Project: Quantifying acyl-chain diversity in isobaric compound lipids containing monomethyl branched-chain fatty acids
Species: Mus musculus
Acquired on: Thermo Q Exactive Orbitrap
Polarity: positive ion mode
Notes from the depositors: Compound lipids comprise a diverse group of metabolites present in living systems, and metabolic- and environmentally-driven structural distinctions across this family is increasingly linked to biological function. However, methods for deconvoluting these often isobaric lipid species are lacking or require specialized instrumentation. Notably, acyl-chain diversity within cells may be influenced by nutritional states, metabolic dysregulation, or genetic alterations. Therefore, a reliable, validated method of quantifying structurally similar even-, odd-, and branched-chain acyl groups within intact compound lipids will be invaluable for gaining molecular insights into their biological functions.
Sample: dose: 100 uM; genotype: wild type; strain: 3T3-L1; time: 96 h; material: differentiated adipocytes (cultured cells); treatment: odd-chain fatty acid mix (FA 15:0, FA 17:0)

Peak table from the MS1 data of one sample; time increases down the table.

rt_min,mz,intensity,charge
11.72,546.3997,2.9e5,1
11.91,482.3237,5.5e5,-
11.94,353.2657,5.8e5,1
11.97,820.7381,6.5e5,1
11.97,822.7532,6.1e5,1
11.97,848.7694,5.9e5,1
11.97,850.7843,4.9e5,1
11.97,846.7538,3.1e5,1
11.97,818.7228,3.0e5,1
11.99,410.4715,8.6e5,1
12.11,848.7693,6.5e5,1
12.11,822.7535,6.0e5,1
12.11,850.7841,5.7e5,1
12.11,820.7382,5.6e5,1
12.11,876.8004,3.3e5,1
12.21,848.7697,4.0e5,1
12.21,850.7845,3.8e5,1
12.21,822.7536,3.4e5,1
12.21,820.7384,3.2e5,1
12.22,410.4716,5.3e5,1
12.27,848.7698,3.8e5,1
12.27,850.7847,3.5e5,-
12.27,822.7539,3.4e5,1
12.27,820.7384,3.0e5,1
12.44,368.4246,6.0e5,-
12.50,820.7384,3.4e5,1
12.50,410.4714,3.3e5,1
12.51,848.7696,4.7e5,1
12.51,850.7846,4.7e5,1
12.51,822.7538,3.7e5,1
12.65,343.2837,4.5e5,-
12.66,431.3838,3.3e5,1
12.66,406.2524,3.9e5,1
12.67,388.3417,3.0e5,1
12.85,822.7535,6.6e5,1
12.85,848.7697,6.5e5,1
12.85,850.7844,6.0e5,1
12.85,820.7383,5.9e5,1
12.85,876.8009,3.3e5,1
12.85,846.7541,3.0e5,1
12.92,822.7531,1.0e6,1
12.92,820.7378,1.0e6,1
12.92,848.7689,9.6e5,1
12.92,850.7842,7.7e5,1
12.92,846.7535,4.6e5,1
12.92,824.7671,4.4e5,1
12.92,876.8002,4.1e5,1
12.92,818.7223,4.0e5,1
12.92,836.7687,3.5e5,1
12.92,794.7217,3.2e5,1
12.99,848.7690,6.2e5,1
12.99,820.7376,6.2e5,1
12.99,822.7528,5.9e5,1
12.99,850.7840,5.6e5,1
12.99,876.8001,3.3e5,1
13.03,820.7379,8.0e5,1
13.03,822.7529,7.6e5,1
13.03,848.7689,7.3e5,1
13.03,850.7842,6.0e5,1
13.03,846.7534,3.4e5,1
13.03,876.8001,3.4e5,1
13.03,818.7224,3.0e5,1
13.03,836.7691,2.8e5,1
13.09,848.7690,4.2e5,1
13.09,850.7839,4.0e5,1
13.09,822.7530,3.9e5,1
13.09,820.7379,3.3e5,1
13.21,822.7534,7.9e5,1
13.21,820.7381,7.6e5,1
13.21,848.7693,7.4e5,1
13.21,850.7841,6.7e5,1
13.21,846.7542,3.8e5,1
13.21,876.8004,3.5e5,1
13.21,818.7227,3.1e5,1
13.27,820.7381,4.9e5,1
13.31,820.7379,3.9e5,1
13.31,629.1946,3.4e5,-
13.34,822.7528,1.1e6,1
13.34,848.7692,1.1e6,1
13.34,820.7380,1.0e6,1
13.34,850.7838,9.7e5,1
13.34,628.1940,6.3e5,-
13.34,846.7539,5.5e5,1
13.34,876.8001,5.2e5,1
13.34,836.7692,4.1e5,1
13.34,818.7223,4.0e5,1
13.34,878.8148,3.7e5,1
13.34,864.8002,3.3e5,1
13.34,794.7217,3.3e5,1
13.34,371.1006,3.2e5,1
13.34,874.7848,3.1e5,1
13.34,834.7536,3.0e5,1
13.46,822.7528,1.2e6,1
13.46,820.7376,1.2e6,1
13.46,848.7690,1.1e6,1
13.46,850.7839,1.0e6,1
13.46,876.7999,5.4e5,1
13.46,846.7534,5.2e5,1
13.46,818.7224,4.5e5,1
13.46,836.7690,4.2e5,1
13.46,878.8147,3.6e5,1
13.46,794.7214,3.6e5,1
13.46,834.7538,3.3e5,1
13.46,864.7999,3.3e5,1
13.46,874.7847,3.2e5,1
13.46,732.5524,2.9e5,1
13.46,410.4711,2.9e5,1
13.50,431.3837,4.1e5,-
13.66,820.7379,5.4e5,1
13.66,822.7532,5.2e5,-
13.78,406.2522,1.9e6,1
13.78,846.7528,1.7e6,1
13.78,876.7990,1.7e6,1
13.78,818.7222,1.4e6,1
13.78,836.7680,1.4e6,1
13.78,794.7213,1.3e6,1
13.78,878.8135,1.1e6,1
13.78,864.7991,1.1e6,1
13.78,834.7529,1.1e6,1
13.78,874.7842,9.9e5,1
13.78,825.6929,9.8e5,1
13.78,827.7077,9.6e5,1
13.78,792.7059,9.5e5,1
13.78,862.7840,9.2e5,1
13.78,853.7235,6.9e5,1
13.78,539.3481,6.8e5,1
13.78,363.2522,6.5e5,1
13.78,808.7372,6.2e5,1
13.78,796.7359,6.1e5,1
13.78,855.7384,5.6e5,1
13.78,904.8299,4.6e5,1
13.78,806.7218,4.2e5,1
13.78,410.4708,4.2e5,-
13.78,408.3100,4.2e5,-
13.78,890.8154,4.1e5,1
13.78,823.6775,4.0e5,1
13.78,892.8305,3.6e5,1
13.78,902.8146,3.5e5,1
13.78,799.6768,3.3e5,1
13.78,841.7234,3.2e5,1
13.78,851.7090,3.1e5,1
13.78,810.7516,3.0e5,-
13.78,860.7680,3.0e5,1
13.78,857.8270,2.8e5,-
13.80,236.0832,5.9e5,-
13.81,848.7693,1.0e6,1
13.81,822.7532,9.6e5,1
13.81,820.7378,9.5e5,1
13.81,850.7845,9.4e5,1
13.81,876.8003,5.0e5,1
13.81,846.7537,4.3e5,1
13.81,827.7086,4.3e5,1
13.81,878.8148,4.1e5,1
13.81,825.6931,3.9e5,-
13.81,836.7687,3.8e5,-
13.81,818.7224,3.5e5,-
13.81,864.8000,3.4e5,1
13.81,834.7534,3.3e5,1
13.81,862.7851,2.8e5,1
13.82,288.9214,2.8e5,-
13.84,405.2443,3.2e5,-
13.86,565.3638,4.9e5,1
13.92,732.5519,2.9e5,1
13.95,822.7528,1.6e6,1
13.95,820.7377,1.6e6,1
13.95,848.7686,1.5e6,1
13.95,850.7837,1.4e6,1
13.95,438.5023,8.0e5,1
13.95,876.7998,7.1e5,1
13.95,846.7536,6.8e5,1
13.95,818.7225,6.2e5,1
13.95,836.7685,6.1e5,1
13.95,878.8145,5.1e5,1
13.95,794.7223,4.8e5,1
13.95,834.7529,4.7e5,1
13.95,864.7995,4.3e5,1
13.95,874.7843,4.1e5,1
13.95,862.7843,3.7e5,1
13.95,792.7059,3.5e5,1
13.95,284.2941,2.8e5,1
14.01,822.7532,4.4e5,1
14.01,820.7381,4.1e5,1
14.01,849.7726,3.1e5,-
14.09,850.7843,4.8e5,1
14.09,848.7689,4.7e5,1
14.09,822.7533,4.6e5,1
14.09,820.7377,3.8e5,1
14.17,678.4704,5.1e5,1
14.21,822.7531,1.2e6,1
14.21,848.7694,1.2e6,1
14.21,820.7380,1.1e6,1
14.21,850.7842,1.1e6,1
14.21,876.8005,5.7e5,1
14.21,846.7542,5.6e5,1
14.21,836.7687,4.6e5,1
14.21,878.8151,4.2e5,1
14.21,794.7223,4.1e5,1
14.21,818.7227,4.1e5,1
14.21,864.8002,3.7e5,1
14.21,834.7540,3.5e5,1
